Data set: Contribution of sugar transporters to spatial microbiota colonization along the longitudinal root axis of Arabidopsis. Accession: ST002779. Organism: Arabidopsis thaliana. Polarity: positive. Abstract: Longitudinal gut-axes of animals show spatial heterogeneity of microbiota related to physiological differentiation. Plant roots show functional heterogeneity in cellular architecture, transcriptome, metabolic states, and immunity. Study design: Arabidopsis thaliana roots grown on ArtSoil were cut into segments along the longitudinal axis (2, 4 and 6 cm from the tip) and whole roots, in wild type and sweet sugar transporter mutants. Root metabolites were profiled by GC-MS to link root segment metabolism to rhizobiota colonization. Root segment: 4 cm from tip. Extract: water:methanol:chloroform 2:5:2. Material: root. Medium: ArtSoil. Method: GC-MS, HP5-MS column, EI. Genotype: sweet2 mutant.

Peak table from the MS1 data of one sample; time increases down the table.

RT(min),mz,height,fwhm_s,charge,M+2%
6.62,89.0,2.8e3,2,-,-
6.62,95.0,1.9e3,2,-,-
6.62,157.0,1.4e3,1,-,-
6.62,161.0,1.4e3,1,-,-
6.63,113.1,9.5e3,2,1,-
6.63,99.1,3.2e3,2,-,-
6.63,98.0,2.1e3,2,-,-
6.63,70.0,8.9e3,2,-,-
6.63,84.1,6.9e3,2,-,-
6.63,112.1,2.1e3,2,-,-
6.63,100.9,1.5e3,3,-,-
6.65,105.0,4.8e3,3,-,-
6.65,135.9,2.3e3,2,-,-
6.67,151.0,8.9e3,1,-,-
6.67,152.0,3.2e3,1,-,-
6.67,274.0,2.2e3,1,1,-
6.67,83.0,1.8e3,2,-,-
6.68,89.0,3.1e3,2,-,-
6.68,112.0,1.9e3,2,-,-
6.68,111.0,2.0e3,2,-,-
6.69,114.0,1.2e3,2,-,-
6.69,190.1,5.0e3,2,-,-
6.69,100.0,4.0e3,2,-,-
6.69,218.0,3.3e3,1,1,-
6.69,128.0,2.3e3,3,-,-
6.69,94.0,1.9e3,2,-,-
6.70,71.1,8.3e3,2,-,-
6.70,85.1,5.0e3,2,-,-
6.70,84.0,2.6e3,2,-,-
6.70,204.1,2.3e3,2,-,-
6.78,71.0,3.8e3,3,-,-
6.79,155.0,2.5e3,2,-,-
6.84,214.0,3.6e3,2,1,-
6.84,197.9,1.7e3,2,-,-
6.84,119.9,1.6e3,2,-,-
6.86,222.0,2.2e3,1,-,-
6.86,188.9,1.2e3,2,-,-
6.86,105.0,7.4e3,2,-,-
6.86,332.0,7.3e3,2,1,18
6.86,278.1,7.0e3,1,1,13
6.86,221.1,6.1e3,2,-,-
6.86,205.0,5.1e3,1,1,-
6.86,151.0,2.9e3,1,1,-
6.86,209.0,2.2e3,2,1,-
6.86,192.9,1.5e3,2,1,-
6.86,88.0,4.7e3,2,-,-
6.87,204.0,2.3e3,1,-,-
6.87,176.0,1.8e3,1,-,-
6.87,71.1,5.7e3,2,-,-
6.87,101.0,4.2e3,2,-,-
6.87,114.1,3.4e3,2,-,-
6.87,113.1,2.7e3,2,-,-
6.88,141.1,9.2e3,2,1,-
6.88,94.0,8.6e3,2,-,-
6.88,123.1,8.5e3,2,-,-
6.88,80.1,8.2e3,2,-,-
6.88,68.0,6.7e3,1,-,-
6.88,112.0,6.2e3,1,-,-
6.88,111.1,6.1e3,2,-,-
6.88,93.0,5.2e3,2,-,-
6.88,70.0,5.1e3,2,-,-
6.88,140.0,3.9e3,1,-,-
6.88,121.0,3.9e3,2,-,-
6.88,91.0,3.7e3,3,-,-
6.88,109.1,3.4e3,2,-,-
6.88,168.1,1.6e3,1,-,-
6.88,153.0,1.2e3,2,-,-
6.88,108.0,4.6e3,2,-,-
6.88,65.0,2.9e3,2,-,-
6.88,100.0,2.9e3,2,-,-
6.91,191.0,2.7e3,3,-,-
6.91,265.0,4.2e3,1,-,-
6.91,249.0,2.5e3,1,-,-
6.92,325.1,9.5e3,1,1,22
6.92,192.9,2.2e3,2,1,-
6.92,146.0,3.0e3,2,-,-
6.92,266.0,1.3e3,1,-,-
6.93,110.0,7.7e3,3,-,-
6.93,129.0,4.4e3,2,-,-
6.93,136.0,2.3e3,3,-,-
6.94,94.1,8.2e3,2,-,-
6.94,70.0,4.5e3,5,-,-
6.94,105.0,4.2e3,2,-,-
6.94,138.1,1.0e4,1,-,-
6.94,122.0,9.8e3,1,-,-
6.94,95.1,9.6e3,2,-,-
6.94,123.1,8.7e3,1,-,-
6.94,80.0,8.3e3,2,-,-
6.94,141.1,8.2e3,2,-,-
6.94,68.1,6.9e3,1,-,-
6.94,112.0,6.0e3,1,-,-
6.94,93.0,5.6e3,2,-,-
6.94,111.1,5.5e3,2,-,-
6.94,108.1,4.9e3,2,-,-
6.94,121.1,4.2e3,1,-,-
6.94,101.0,3.7e3,2,-,-
6.94,91.0,3.5e3,2,-,-
6.94,65.1,3.0e3,2,-,-
6.97,115.0,3.2e3,3,-,-
6.97,182.0,2.2e3,2,-,-
6.97,168.0,2.0e3,2,-,-
6.98,251.1,1.1e4,2,-,-
6.98,146.1,3.1e3,2,-,-
6.98,113.1,8.5e3,2,-,-
6.98,100.0,2.8e3,5,-,-
6.99,171.0,7.7e3,2,1,-
6.99,120.0,2.8e3,2,-,-
6.99,162.0,1.3e3,2,-,-
6.99,210.0,8.7e3,2,-,-
6.99,68.0,8.5e3,2,-,-
6.99,143.0,4.3e3,2,-,-
6.99,109.0,4.3e3,2,-,-
6.99,114.0,4.0e3,2,-,-
6.99,220.0,3.7e3,2,-,-
6.99,112.0,2.9e3,2,-,-
6.99,185.0,2.7e3,3,-,-
6.99,102.0,2.6e3,3,-,-
6.99,252.0,2.5e3,3,-,-
6.99,128.0,2.0e3,3,-,-
6.99,144.0,1.7e3,2,-,-
6.99,158.0,1.6e3,2,-,-
6.99,196.0,1.3e3,2,-,-
6.99,212.1,5.8e3,2,1,7
6.99,156.0,3.9e3,1,1,-
6.99,195.0,3.0e3,2,-,-
6.99,99.0,2.5e3,3,-,-
6.99,161.0,2.4e3,3,-,-
6.99,206.0,1.8e3,2,-,-
6.99,167.0,1.7e3,2,-,-
7.00,116.0,1.9e3,4,-,-
7.00,175.0,1.4e3,2,-,-
7.00,190.0,3.6e3,1,-,-
7.00,218.9,2.3e3,1,-,-
7.01,173.0,4.9e3,1,1,-
7.01,146.1,4.6e3,3,-,-
7.01,145.0,4.2e3,1,-,-
7.01,129.0,1.2e3,4,-,-
7.01,204.0,1.3e3,2,-,-
7.02,152.9,1.3e3,3,-,-
7.03,125.0,7.3e3,1,-,-
7.03,169.0,4.8e3,1,-,-
7.03,95.0,2.6e3,2,-,-
7.04,110.0,9.8e3,2,-,-
7.04,225.0,9.4e3,1,-,-
7.04,221.1,6.0e3,1,1,13
7.04,205.0,5.1e3,1,1,-
7.04,162.0,3.3e3,1,-,-
7.04,239.9,1.4e3,1,-,-
7.04,226.9,1.3e3,2,-,-
7.04,332.0,2.1e3,2,-,-
7.06,341.0,2.0e3,1,1,-
7.07,150.0,7.7e3,2,-,-
7.07,136.0,3.0e3,2,-,-
7.07,121.9,2.4e3,1,-,-
7.07,151.0,2.0e3,2,-,-
7.07,92.0,1.6e3,2,-,-
7.07,110.9,1.2e3,2,-,-
7.12,199.1,3.4e3,2,1,-
7.13,114.0,9.3e3,2,-,-
7.13,151.0,8.8e3,2,-,-
7.13,113.0,8.6e3,2,-,-
7.13,189.0,8.1e3,2,-,-
7.13,143.0,4.9e3,2,-,-
7.13,128.0,2.6e3,2,-,-
7.13,137.0,2.5e3,1,-,-
7.13,67.9,1.4e3,2,-,-
7.13,129.0,5.5e3,2,-,-
7.14,177.0,5.4e3,2,-,-
7.15,281.0,3.6e3,2,1,22
7.15,154.0,2.5e3,2,-,-
7.15,250.9,2.0e3,1,1,-
7.15,249.0,1.5e3,2,-,-
7.15,323.0,1.5e3,2,-,-
7.15,109.0,1.8e3,2,-,-
7.15,63.6,1.7e3,1,-,-
7.15,125.0,1.5e3,2,-,-
7.15,170.0,1.4e3,2,-,-
7.16,111.0,8.8e3,1,-,-
7.16,339.0,1.7e3,2,-,-
7.17,142.0,9.7e3,3,-,-
7.17,84.1,5.1e3,2,-,-
7.17,98.0,4.7e3,2,-,-
7.17,112.0,4.2e3,2,-,-
7.21,101.0,8.4e3,2,-,-
7.21,129.0,6.4e3,1,-,-
7.21,116.0,4.6e3,2,-,-
7.21,173.0,4.5e3,1,-,-
7.21,99.0,3.7e3,2,-,-
7.21,160.0,2.6e3,1,1,-
7.21,144.9,1.4e3,2,-,-
7.21,82.0,1.8e3,2,-,-
7.21,68.0,1.2e3,3,-,-
7.22,111.0,4.9e3,2,-,-
7.23,83.0,1.6e3,2,-,-
7.24,165.0,1.3e3,2,-,-
7.25,137.0,1.4e3,1,-,-
7.27,146.1,3.8e3,3,-,-
7.27,188.0,1.8e3,2,1,-
7.27,170.0,1.4e3,2,-,-
7.27,165.0,1.4e3,2,1,-
7.28,267.0,1.0e4,1,1,18
7.28,357.0,3.1e3,1,1,18
7.29,355.1,1.0e4,1,1,-
7.29,152.0,4.4e3,2,1,23
7.29,167.0,1.4e3,2,1,-
7.29,221.0,1.7e3,2,-,-
7.32,85.1,4.3e3,2,-,-
7.32,71.1,6.0e3,3,-,-
7.32,99.0,1.6e3,2,-,-
7.34,177.0,1.5e3,2,-,-
7.35,116.0,3.8e3,2,-,-
7.36,115.0,7.1e3,1,-,-
7.37,201.0,2.5e3,1,1,-
7.37,114.0,1.9e3,2,-,-
7.37,337.1,1.3e3,1,-,-
7.37,249.0,1.7e3,2,1,-
7.38,143.0,1.8e3,2,-,-
7.39,132.0,4.5e3,2,-,-
7.39,146.1,2.9e3,3,-,-
7.39,129.0,2.8e3,2,-,-
7.39,95.0,2.2e3,2,-,-
7.39,145.0,1.6e3,2,-,-
7.40,128.0,2.9e3,2,-,-
7.42,267.0,6.2e3,1,1,19
7.42,355.1,5.7e3,2,-,-
7.42,356.0,2.5e3,1,-,-
7.42,357.0,1.6e3,2,1,-
7.43,159.0,2.4e3,1,-,-
7.43,81.0,1.5e3,3,-,-
7.44,216.1,7.5e3,1,1,9
7.44,114.0,3.4e3,1,-,-
7.44,115.0,2.9e3,2,-,-
7.44,179.0,2.4e3,2,-,-
7.44,231.0,1.4e3,1,1,-
7.44,82.0,1.2e3,2,-,-
7.44,188.1,7.4e3,1,-,-
7.44,189.0,1.8e3,1,-,-
7.44,116.0,2.5e3,2,-,-
7.45,102.0,3.5e3,2,-,-
7.45,146.1,6.6e3,2,-,-
7.46,129.0,3.6e3,2,-,-
7.46,98.0,2.6e3,2,-,-
7.46,242.0,2.6e3,1,1,-
7.46,99.0,1.7e3,3,-,-
7.46,135.9,1.4e3,2,-,-
7.46,104.0,1.3e3,3,-,-
7.46,165.0,9.8e3,1,1,12
7.46,106.0,5.2e3,2,-,-
7.46,195.1,3.6e3,1,1,-
7.46,178.0,2.1e3,2,-,-
7.47,82.7,2.3e3,1,-,-
7.51,89.0,4.8e3,2,-,-
7.51,172.9,1.5e3,1,-,-
7.51,129.0,1.4e3,2,-,-
7.51,189.0,4.1e3,2,1,-
7.51,176.9,1.2e3,2,-,-
7.52,285.0,1.8e3,1,-,-
7.52,249.0,9.0e3,2,1,-
7.52,266.0,4.6e3,1,-,-
7.52,191.0,4.6e3,2,-,-
7.52,251.0,3.6e3,2,1,-
7.52,193.0,2.7e3,2,1,-
7.52,353.0,1.6e3,1,-,-
7.52,191.9,1.2e3,1,-,-
7.52,70.0,5.3e3,3,-,-
7.52,204.9,2.0e3,2,-,-
7.52,279.0,1.2e3,1,-,-
7.52,187.1,4.4e3,1,-,-
7.52,188.0,1.7e3,2,-,-
7.54,157.0,1.4e3,1,-,-
7.54,267.0,5.5e3,3,1,16
7.54,355.1,4.7e3,2,1,29
7.55,83.0,1.6e3,2,-,-
7.55,68.0,3.4e3,2,-,-
7.55,82.0,2.5e3,2,-,-
7.55,97.1,4.4e3,2,-,-
7.55,109.0,2.8e3,1,-,-
7.55,99.0,2.1e3,2,-,-
7.55,124.0,2.1e3,2,-,-
7.55,95.0,1.3e3,4,-,-
7.56,135.0,4.0e3,2,-,-
7.56,137.0,1.9e3,2,-,-
7.56,163.0,8.0e3,1,1,18
7.56,133.0,7.7e3,2,-,-
7.56,211.0,4.8e3,1,1,11
7.56,256.0,4.0e3,1,1,10
7.56,195.0,3.4e3,1,1,17
7.56,98.0,2.7e3,2,-,-
7.59,166.0,2.4e3,2,-,-
7.59,167.9,1.4e3,2,1,-
7.60,151.0,3.2e3,2,-,-
7.64,355.0,2.9e3,1,1,-
7.64,110.0,5.8e3,2,-,-
7.64,187.0,2.2e3,1,-,-
7.64,241.0,3.2e3,1,1,-
7.67,355.1,2.7e3,1,-,-
7.67,267.0,2.6e3,2,-,-
7.67,120.0,1.5e3,2,-,-
7.67,356.0,1.2e3,1,-,-
7.67,146.1,9.5e3,2,-,-
7.67,86.0,9.2e3,2,-,-
7.67,191.0,8.0e3,2,1,15
7.67,119.0,7.4e3,2,-,-
7.67,104.0,6.8e3,2,-,-
7.67,101.0,4.4e3,2,-,-
7.67,99.0,4.1e3,2,-,-
7.67,105.0,3.2e3,2,-,-
7.67,116.0,3.2e3,2,-,-
7.67,162.0,2.8e3,1,-,-
7.67,61.0,2.7e3,2,-,-
7.67,88.0,2.2e3,2,-,-
7.67,176.0,2.0e3,1,-,-
7.67,189.0,1.7e3,2,-,-
7.67,172.0,1.6e3,1,-,-
7.67,173.0,1.4e3,1,-,-
7.67,188.0,1.4e3,1,-,-
7.68,100.0,4.2e3,2,-,-
7.68,171.0,4.2e3,1,-,-
7.69,253.0,6.8e3,2,1,11
7.69,225.0,2.2e3,1,-,-
7.69,227.0,2.1e3,1,1,-
7.69,236.9,1.9e3,2,1,14
7.71,216.0,2.1e3,2,-,-
7.72,188.0,1.8e3,2,-,-
7.73,126.0,9.8e3,2,-,-
7.73,83.1,5.2e3,1,-,-
7.73,140.1,3.2e3,2,-,-
7.73,66.9,2.5e3,6,-,-
7.73,68.0,1.4e3,2,-,-
7.73,84.1,1.1e4,1,-,-
7.73,99.1,1.0e4,1,-,-
7.73,98.1,1.0e4,1,-,-
7.73,113.1,8.4e3,2,1,-
7.73,112.1,7.2e3,1,-,-
7.73,141.1,4.2e3,1,1,-
7.73,97.0,3.4e3,2,-,-
7.73,128.0,2.4e3,2,-,-
7.74,138.9,3.2e3,2,-,-
7.74,82.0,1.6e3,2,-,-
7.74,213.0,1.2e3,1,-,-
7.78,176.0,1.4e3,2,-,-
7.78,145.0,1.3e3,2,-,-
7.79,146.1,2.0e3,2,-,-
7.79,143.0,1.3e3,3,-,-
7.79,85.1,4.7e3,2,-,-
7.80,99.0,1.7e3,3,-,-
7.80,228.0,1.5e3,1,-,-
7.81,112.1,9.0e3,2,-,-
7.81,181.0,5.9e3,2,1,-
7.81,70.0,4.0e3,3,-,-
7.81,82.0,2.0e3,2,-,-
7.81,151.9,1.2e3,2,-,-
7.81,109.0,1.2e3,3,-,-
7.82,169.0,3.4e3,2,1,13
7.85,84.0,1.8e3,4,-,-
7.86,85.1,4.5e3,2,-,-
7.86,89.0,2.4e3,2,-,-
7.86,141.1,1.4e3,1,-,-
7.86,216.1,1.6e3,1,1,-
7.86,95.0,1.4e3,3,-,-
7.89,71.1,7.7e3,2,-,-
7.89,98.1,3.0e3,1,-,-
7.89,112.0,2.1e3,1,-,-
7.89,113.0,1.9e3,2,-,-
7.92,121.0,1.7e3,1,-,-
7.92,109.0,1.7e3,2,-,-
7.92,104.0,1.4e3,2,-,-
7.92,91.0,6.3e3,1,-,-
7.92,118.0,5.7e3,2,-,-
7.92,108.0,4.0e3,2,-,-
7.92,86.0,2.8e3,2,-,-
7.92,61.0,2.4e3,2,-,-
7.92,198.0,2.4e3,1,-,-
7.92,195.0,2.4e3,1,1,-
7.92,200.0,1.8e3,1,-,-
7.92,199.0,1.4e3,3,-,-
7.92,285.1,1.0e4,1,1,5
7.92,116.0,5.5e3,1,-,-
7.92,143.0,3.6e3,2,-,-
7.92,63.0,3.6e3,2,-,-
7.92,88.0,2.8e3,2,-,-
7.92,120.0,2.0e3,1,-,-
7.92,232.0,1.7e3,2,-,-
7.92,81.0,1.4e3,2,-,-
7.92,91.9,1.4e3,2,-,-
7.92,64.0,1.3e3,2,-,-
7.93,132.0,7.8e3,2,-,-
7.93,83.1,4.9e3,1,-,-
7.93,145.0,1.7e3,2,-,-
7.93,173.0,1.9e3,2,-,-
7.93,159.0,1.2e3,2,-,-
7.96,249.0,3.6e3,2,1,-
7.96,191.0,2.5e3,2,-,-
7.96,265.0,5.3e3,2,-,-
7.96,371.1,4.6e3,1,1,13
7.96,266.0,1.8e3,1,-,-
7.96,267.0,1.5e3,2,1,-
7.96,208.9,1.4e3,2,-,-
7.96,250.9,1.4e3,1,-,-
7.96,192.9,1.3e3,2,-,-
